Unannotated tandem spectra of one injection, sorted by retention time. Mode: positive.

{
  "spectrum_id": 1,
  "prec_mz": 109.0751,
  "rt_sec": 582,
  "data": [[82.112,25],[109.076,100]]
}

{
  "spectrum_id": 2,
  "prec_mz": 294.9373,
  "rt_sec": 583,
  "data": [[90.976,100],[95.016,7],[152.058,18],[158.963,57],[161.014,20],[178.945,24],[184.069,24],[204.094,16],[219.129,13],[226.951,56],[254.097,7],[277.200,5],[278.851,23],[293.253,12]]
}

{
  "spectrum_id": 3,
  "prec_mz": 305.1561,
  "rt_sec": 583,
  "data": [[80.944,10],[90.973,15],[172.860,12],[188.006,9],[190.053,10],[193.102,4],[204.142,13],[238.905,8],[245.108,14],[245.146,14],[246.161,11],[248.149,16],[278.117,9],[285.029,17],[289.125,9],[289.189,14],[295.064,13],[305.157,100]]
}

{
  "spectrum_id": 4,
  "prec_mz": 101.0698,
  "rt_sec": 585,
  "data": [[82.938,26],[101.070,100]]
}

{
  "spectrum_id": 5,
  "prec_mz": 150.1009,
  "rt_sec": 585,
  "data": [[82.941,12],[118.961,18],[127.972,43],[133.072,57],[134.074,47],[147.048,100],[150.102,43]]
}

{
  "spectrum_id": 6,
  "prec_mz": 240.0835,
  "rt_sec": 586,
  "data": [[85.099,19],[87.045,24],[90.978,41],[111.080,19],[133.088,23],[158.082,73],[168.077,28],[172.094,72],[174.020,22],[180.157,23],[181.842,27],[195.126,25],[203.175,22],[240.081,100]]
}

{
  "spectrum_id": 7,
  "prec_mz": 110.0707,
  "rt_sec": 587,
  "data": [[109.017,30],[109.075,71],[110.034,17],[110.070,100]]
}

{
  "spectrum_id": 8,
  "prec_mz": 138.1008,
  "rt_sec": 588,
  "data": [[80.946,25],[96.046,36],[98.061,19],[98.101,32],[138.099,100]]
}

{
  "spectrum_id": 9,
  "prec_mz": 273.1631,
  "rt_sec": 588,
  "data": [[106.951,30],[160.094,23],[162.125,22],[187.094,31],[190.094,26],[215.093,30],[216.933,50],[230.083,20],[231.170,33],[255.150,32],[271.152,48],[271.182,37],[273.164,100]]
}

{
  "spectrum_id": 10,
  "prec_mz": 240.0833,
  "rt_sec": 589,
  "data": [[87.046,37],[99.117,33],[133.959,28],[144.097,33],[152.036,25],[155.076,30],[158.078,21],[159.085,34],[169.043,23],[170.963,23],[172.096,100],[173.096,48],[180.069,24],[199.131,35],[211.108,28],[223.114,29],[225.108,23],[240.086,69]]
}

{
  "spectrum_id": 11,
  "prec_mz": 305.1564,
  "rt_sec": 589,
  "data": [[80.947,14],[90.972,13],[161.094,5],[162.901,5],[168.108,13],[168.182,7],[171.015,15],[172.103,13],[174.104,19],[203.158,11],[207.121,13],[218.914,12],[282.942,13],[287.127,5],[303.233,10],[305.155,100]]
}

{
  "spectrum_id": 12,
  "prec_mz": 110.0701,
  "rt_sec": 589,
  "data": [[97.008,29],[98.026,29],[110.074,100]]
}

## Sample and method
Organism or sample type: Homo sapiens
Instrument: maXis
Study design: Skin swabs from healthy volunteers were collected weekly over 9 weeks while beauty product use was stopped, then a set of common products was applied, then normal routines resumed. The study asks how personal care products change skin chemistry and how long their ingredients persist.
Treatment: personal products before study
Clinical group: healthy
Material: skin swab, Foot
Time: week 0
Method: C18 positive ESI, maXis Q-TOF
Study: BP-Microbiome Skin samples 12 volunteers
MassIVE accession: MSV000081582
